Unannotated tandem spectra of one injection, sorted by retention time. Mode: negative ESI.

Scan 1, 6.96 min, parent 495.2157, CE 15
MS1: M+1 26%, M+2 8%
275.023 [100%]
449.306 [80%]
267.230 [77%]
323.218 [48%]
116.928 [47%]
157.085 [46%]
113.025 [45%]
319.190 [38%]
189.974 [37%]
152.966 [35%]
85.027 [34%]
321.171 [34%]
487.586 [32%]
495.210 [31%]
297.944 [30%]
165.059 [28%]
275.119 [27%]
161.050 [26%]
250.191 [25%]
224.174 [25%]
476.184 [25%]
277.023 [24%]
350.826 [23%]
402.928 [23%]
210.194 [22%]
290.996 [22%]
218.189 [22%]
335.995 [22%]

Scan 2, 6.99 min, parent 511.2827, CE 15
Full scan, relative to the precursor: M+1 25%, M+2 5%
511.283 [100%]
113.025 [2%]
337.199 [2%]
493.273 [1%]
85.030 [1%]
271.091 [1%]
393.262 [1%]

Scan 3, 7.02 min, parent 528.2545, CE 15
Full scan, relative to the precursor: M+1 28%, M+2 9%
448.299 [100%]
528.255 [69%]
449.304 [29%]
450.308 [4%]

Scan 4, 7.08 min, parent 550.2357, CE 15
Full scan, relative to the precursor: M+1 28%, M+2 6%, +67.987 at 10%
550.236 [100%]
96.960 [7%]
465.238 [5%]
377.264 [3%]
453.225 [2%]
118.941 [2%]
466.252 [1%]
512.605 [1%]
506.252 [1%]
466.243 [1%]
303.155 [1%]
525.971 [1%]
430.291 [1%]
485.267 [1%]
339.205 [1%]
482.249 [1%]
232.923 [1%]
417.249 [1%]
483.209 [1%]
404.061 [1%]
413.129 [1%]
387.307 [1%]
431.284 [1%]
507.250 [1%]
429.147 [1%]
345.153 [1%]
377.279 [1%]
378.273 [1%]

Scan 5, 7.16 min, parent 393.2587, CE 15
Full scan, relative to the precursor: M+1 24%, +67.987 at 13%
393.263 [100%]
219.139 [71%]
307.665 [64%]
325.179 [59%]
327.154 [56%]
296.124 [54%]
148.937 [40%]
177.127 [35%]
312.159 [34%]
311.375 [32%]
190.851 [31%]
304.088 [31%]
131.898 [29%]
351.177 [28%]
236.133 [27%]
286.782 [27%]
147.061 [27%]
163.028 [26%]
183.008 [26%]
189.044 [26%]
244.102 [26%]
231.065 [24%]
365.107 [24%]
217.159 [21%]
92.998 [20%]
256.903 [19%]
116.933 [18%]
157.080 [18%]

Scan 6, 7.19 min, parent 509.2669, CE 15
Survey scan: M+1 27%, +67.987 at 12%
509.267 [100%]
113.024 [2%]
491.256 [1%]
465.243 [1%]
75.010 [1%]
85.030 [1%]
333.240 [1%]
391.243 [1%]
392.249 [1%]
287.200 [1%]

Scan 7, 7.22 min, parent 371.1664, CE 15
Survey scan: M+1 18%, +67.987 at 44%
371.169 [100%]
96.961 [49%]
98.956 [11%]
106.983 [5%]
79.958 [4%]
260.099 [4%]
97.966 [3%]
291.990 [3%]
273.111 [3%]
303.053 [3%]
127.163 [3%]
183.010 [2%]
355.983 [2%]
313.898 [2%]

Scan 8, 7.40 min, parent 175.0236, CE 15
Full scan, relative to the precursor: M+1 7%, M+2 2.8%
108.381 [100%]
136.623 [40%]

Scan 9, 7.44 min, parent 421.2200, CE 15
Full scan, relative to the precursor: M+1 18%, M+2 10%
421.221 [100%]
169.103 [26%]
354.390 [20%]
244.196 [18%]
207.099 [17%]
127.110 [17%]
392.269 [15%]
355.068 [14%]
278.155 [13%]
183.136 [13%]
80.964 [12%]
286.112 [12%]
208.117 [11%]
116.002 [11%]
183.123 [10%]
217.108 [10%]
349.191 [10%]
388.326 [10%]
398.857 [10%]
96.957 [9%]
377.126 [9%]
377.260 [9%]
256.007 [8%]
131.899 [8%]
200.981 [8%]
167.031 [7%]
273.217 [7%]
147.007 [7%]

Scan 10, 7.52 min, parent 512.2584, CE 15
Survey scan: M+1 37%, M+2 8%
432.305 [100%]
512.259 [71%]
433.307 [37%]
388.316 [7%]
434.311 [6%]
74.025 [5%]

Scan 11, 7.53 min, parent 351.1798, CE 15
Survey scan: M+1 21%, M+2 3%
271.226 [100%]
351.180 [65%]
272.228 [27%]
96.959 [6%]
269.214 [5%]

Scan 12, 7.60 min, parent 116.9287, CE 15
99.927 [100%]
64.982 [35%]
100.926 [30%]
116.928 [15%]
104.860 [10%]
100.930 [4%]

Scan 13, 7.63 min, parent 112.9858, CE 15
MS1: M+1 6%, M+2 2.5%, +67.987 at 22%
99.925 [100%]
65.793 [9%]
100.645 [8%]

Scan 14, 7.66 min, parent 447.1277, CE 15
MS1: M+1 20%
447.129 [100%]
148.999 [13%]
431.097 [7%]
78.960 [4%]
306.153 [4%]
205.159 [4%]
271.228 [4%]
223.029 [3%]
432.102 [3%]
364.947 [3%]
417.112 [3%]
420.268 [2%]
240.971 [2%]
381.224 [2%]
188.104 [2%]
359.238 [2%]
103.961 [2%]
429.819 [2%]
414.918 [2%]
68.987 [2%]
202.834 [2%]
144.945 [1%]
235.167 [1%]
252.916 [1%]
428.438 [1%]
235.734 [1%]
297.122 [1%]
372.151 [1%]

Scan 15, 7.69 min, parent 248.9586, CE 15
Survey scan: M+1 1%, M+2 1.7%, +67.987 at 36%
165.090 [100%]
165.082 [82%]
221.021 [76%]
210.151 [67%]
167.909 [55%]

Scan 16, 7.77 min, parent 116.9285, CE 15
116.928 [100%]
99.926 [95%]
100.927 [20%]
100.101 [16%]

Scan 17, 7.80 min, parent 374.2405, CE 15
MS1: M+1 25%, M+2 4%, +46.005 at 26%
374.241 [100%]
267.935 [12%]
232.108 [11%]
143.171 [10%]
311.242 [8%]
352.002 [7%]
152.068 [7%]
346.393 [7%]
349.243 [7%]
316.167 [6%]
216.114 [5%]
278.117 [5%]
222.805 [4%]
153.046 [4%]
215.086 [4%]
329.210 [4%]
236.734 [4%]
272.176 [4%]
243.142 [4%]
150.911 [4%]
262.890 [4%]
148.900 [3%]
214.117 [3%]
68.085 [3%]
247.227 [3%]
290.184 [3%]
132.028 [3%]
176.931 [3%]

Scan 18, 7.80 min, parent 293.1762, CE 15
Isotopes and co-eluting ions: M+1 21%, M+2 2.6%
293.175 [100%]
96.962 [26%]
183.012 [11%]
290.099 [7%]
73.896 [7%]
221.150 [6%]
232.279 [6%]
233.831 [5%]
99.074 [4%]
159.892 [4%]
143.897 [4%]
98.954 [3%]
232.826 [3%]
154.980 [3%]

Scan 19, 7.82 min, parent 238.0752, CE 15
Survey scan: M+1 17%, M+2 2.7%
178.169 [100%]
150.917 [88%]
133.902 [53%]
162.889 [53%]
113.926 [44%]
196.019 [40%]
230.061 [40%]
96.959 [37%]

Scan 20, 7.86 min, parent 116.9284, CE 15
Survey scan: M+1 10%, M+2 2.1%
99.926 [100%]
116.928 [40%]
79.030 [26%]
100.925 [24%]

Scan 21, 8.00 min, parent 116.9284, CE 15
116.927 [100%]
99.927 [59%]
101.925 [22%]
101.138 [22%]
84.932 [16%]
101.932 [15%]
83.930 [14%]
54.076 [9%]

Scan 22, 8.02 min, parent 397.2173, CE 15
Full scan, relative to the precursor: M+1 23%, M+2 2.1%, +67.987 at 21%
113.096 [100%]
96.961 [71%]
397.217 [65%]
148.920 [57%]
106.927 [54%]
104.929 [34%]
198.903 [31%]
327.178 [31%]
342.051 [31%]
118.925 [30%]
331.118 [26%]
102.932 [25%]
293.282 [25%]
333.167 [25%]
383.176 [25%]
282.113 [23%]

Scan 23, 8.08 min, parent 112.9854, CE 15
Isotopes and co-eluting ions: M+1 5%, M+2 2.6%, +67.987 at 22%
99.928 [100%]
97.931 [94%]
99.924 [75%]
65.747 [21%]

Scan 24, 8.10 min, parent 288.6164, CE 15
96.960 [100%]
140.873 [84%]
112.985 [63%]
269.786 [63%]
225.148 [61%]
206.049 [55%]
226.876 [49%]
208.863 [39%]
201.947 [39%]
243.045 [33%]
243.873 [31%]
152.924 [29%]
257.211 [29%]

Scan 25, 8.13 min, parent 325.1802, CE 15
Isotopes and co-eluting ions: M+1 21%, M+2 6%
325.180 [100%]
183.011 [93%]
184.014 [15%]
119.050 [10%]
170.003 [5%]
185.007 [5%]
198.033 [4%]

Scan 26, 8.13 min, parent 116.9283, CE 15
99.925 [100%]
116.927 [67%]
100.927 [25%]
70.235 [16%]

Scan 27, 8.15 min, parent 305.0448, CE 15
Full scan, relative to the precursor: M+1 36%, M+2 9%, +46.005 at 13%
99.924 [100%]
238.834 [95%]
133.137 [92%]
96.961 [64%]
219.046 [62%]
148.897 [56%]
234.033 [51%]
183.015 [49%]
277.085 [49%]
158.892 [46%]
144.059 [44%]
161.096 [44%]
211.169 [44%]

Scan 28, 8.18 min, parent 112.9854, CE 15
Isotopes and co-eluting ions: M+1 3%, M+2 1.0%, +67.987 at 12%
99.927 [100%]
92.987 [17%]
71.023 [16%]
98.966 [9%]
78.066 [8%]

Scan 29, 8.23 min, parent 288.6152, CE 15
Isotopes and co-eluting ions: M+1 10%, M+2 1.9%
201.030 [100%]
88.032 [84%]
143.904 [78%]
167.050 [52%]
247.091 [46%]
207.858 [38%]
169.863 [34%]
169.882 [30%]

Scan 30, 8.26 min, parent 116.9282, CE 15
99.926 [100%]
116.929 [87%]
100.927 [21%]
107.926 [20%]
104.070 [20%]
66.935 [15%]
83.929 [15%]
83.947 [15%]
101.926 [11%]

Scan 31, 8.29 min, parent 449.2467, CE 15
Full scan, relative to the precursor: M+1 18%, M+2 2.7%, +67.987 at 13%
253.216 [100%]
71.016 [56%]
265.801 [37%]
318.781 [37%]
274.833 [34%]
319.813 [33%]
314.241 [32%]
278.073 [27%]
285.222 [27%]
136.909 [25%]
353.177 [23%]
216.883 [22%]
225.970 [22%]
385.755 [22%]
238.079 [21%]
346.106 [19%]

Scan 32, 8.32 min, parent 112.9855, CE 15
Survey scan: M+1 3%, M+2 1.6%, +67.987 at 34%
99.926 [100%]
108.094 [27%]
69.053 [26%]
105.998 [21%]
74.976 [21%]
110.949 [14%]
97.927 [14%]
83.994 [12%]
97.932 [11%]
54.972 [9%]
94.884 [9%]

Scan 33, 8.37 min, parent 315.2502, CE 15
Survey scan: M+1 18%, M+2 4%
257.000 [100%]
315.251 [89%]
230.829 [49%]
84.991 [43%]
236.066 [34%]
92.905 [32%]
209.875 [32%]
306.117 [30%]

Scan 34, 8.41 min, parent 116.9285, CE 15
99.925 [100%]
116.927 [61%]
100.925 [35%]
63.565 [22%]

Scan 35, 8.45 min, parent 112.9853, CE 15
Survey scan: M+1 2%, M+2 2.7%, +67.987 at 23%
99.926 [100%]
52.901 [60%]
83.990 [51%]
108.889 [42%]
50.917 [29%]

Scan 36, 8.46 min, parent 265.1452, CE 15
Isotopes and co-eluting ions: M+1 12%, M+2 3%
265.144 [100%]
197.028 [37%]
96.961 [33%]
251.049 [26%]
165.056 [21%]
159.895 [15%]
230.845 [11%]
96.957 [9%]

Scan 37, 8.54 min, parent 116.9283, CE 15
99.926 [100%]
116.928 [65%]
100.925 [19%]

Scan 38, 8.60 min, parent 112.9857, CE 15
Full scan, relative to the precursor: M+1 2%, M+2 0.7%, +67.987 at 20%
99.925 [100%]
74.055 [25%]

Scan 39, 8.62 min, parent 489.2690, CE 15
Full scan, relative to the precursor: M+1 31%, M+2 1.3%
283.107 [100%]
284.111 [9%]
267.079 [8%]
268.084 [5%]
209.877 [4%]

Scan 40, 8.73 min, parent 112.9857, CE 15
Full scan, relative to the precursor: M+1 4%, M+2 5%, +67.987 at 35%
99.925 [100%]
108.898 [28%]
97.932 [18%]
92.122 [15%]
69.985 [14%]

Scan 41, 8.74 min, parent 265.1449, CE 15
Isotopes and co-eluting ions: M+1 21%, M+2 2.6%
265.142 [100%]
96.961 [58%]
97.026 [24%]
236.944 [20%]
232.829 [19%]
224.031 [19%]
251.042 [18%]
209.080 [15%]
251.049 [14%]

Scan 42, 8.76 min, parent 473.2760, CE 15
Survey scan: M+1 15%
473.274 [100%]
457.240 [15%]
205.160 [9%]
205.154 [8%]
387.197 [6%]
206.897 [6%]
458.241 [5%]
79.957 [4%]
206.162 [4%]
269.244 [3%]
421.233 [3%]
387.182 [3%]
435.768 [2%]
206.850 [2%]
148.917 [2%]
186.868 [2%]
339.197 [2%]
355.794 [2%]
396.081 [2%]
441.412 [2%]
102.935 [2%]
137.099 [2%]
385.437 [2%]
95.950 [2%]
292.009 [2%]
441.215 [1%]
371.807 [1%]

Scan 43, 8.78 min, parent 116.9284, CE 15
99.927 [100%]
116.932 [39%]
68.940 [16%]
100.925 [16%]
101.928 [15%]
80.021 [14%]
58.930 [13%]
100.094 [9%]

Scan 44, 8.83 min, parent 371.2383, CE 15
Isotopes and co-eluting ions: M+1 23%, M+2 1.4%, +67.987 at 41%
315.252 [100%]
237.808 [41%]
101.943 [36%]
216.857 [33%]
316.252 [27%]
171.101 [20%]
303.200 [20%]
304.839 [19%]
174.865 [17%]
287.846 [17%]
208.937 [15%]
279.227 [14%]
147.926 [14%]
277.955 [14%]
320.967 [13%]
154.995 [12%]
284.170 [12%]
263.089 [11%]

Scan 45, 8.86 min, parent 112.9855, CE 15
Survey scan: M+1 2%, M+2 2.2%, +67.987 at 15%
99.925 [100%]
74.105 [49%]
53.930 [42%]
73.053 [38%]
99.932 [36%]
58.977 [31%]
92.130 [22%]
104.037 [22%]

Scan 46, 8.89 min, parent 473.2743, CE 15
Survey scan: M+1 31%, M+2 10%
473.277 [100%]
205.157 [11%]
205.162 [11%]
238.930 [7%]
339.201 [6%]
458.250 [6%]
457.929 [5%]
259.114 [5%]
166.991 [5%]
186.936 [5%]
138.910 [4%]
279.001 [4%]
332.781 [4%]
442.919 [4%]
129.934 [4%]
158.868 [4%]
250.872 [4%]
457.241 [4%]
443.416 [3%]
187.994 [3%]
453.972 [3%]
83.051 [3%]
459.245 [3%]

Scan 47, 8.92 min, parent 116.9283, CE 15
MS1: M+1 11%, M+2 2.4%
99.925 [100%]
116.929 [100%]
79.964 [45%]
100.925 [30%]
73.038 [24%]
89.956 [24%]
101.924 [21%]
81.029 [20%]
100.075 [20%]

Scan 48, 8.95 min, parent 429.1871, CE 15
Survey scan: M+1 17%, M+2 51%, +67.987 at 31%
187.921 [100%]
258.001 [89%]
258.214 [68%]
326.138 [62%]
160.901 [57%]
178.912 [55%]
139.173 [53%]
293.109 [51%]
387.672 [51%]
310.138 [45%]
395.162 [45%]
412.166 [45%]
161.903 [44%]
261.045 [43%]
341.207 [43%]
413.176 [40%]
232.830 [34%]
316.924 [34%]
102.932 [32%]
159.892 [32%]
187.927 [17%]

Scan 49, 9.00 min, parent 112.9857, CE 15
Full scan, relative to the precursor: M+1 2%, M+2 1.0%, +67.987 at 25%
99.925 [100%]
91.955 [41%]
97.124 [22%]
68.910 [14%]
97.006 [14%]
52.974 [13%]

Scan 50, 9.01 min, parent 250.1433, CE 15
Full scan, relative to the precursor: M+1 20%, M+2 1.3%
226.076 [100%]
74.097 [65%]
164.036 [65%]
207.097 [65%]

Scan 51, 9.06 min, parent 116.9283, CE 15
99.925 [100%]
74.101 [12%]
116.930 [12%]
90.859 [11%]
52.984 [8%]
100.927 [8%]

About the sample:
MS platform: Waters SYNAPT G2-S
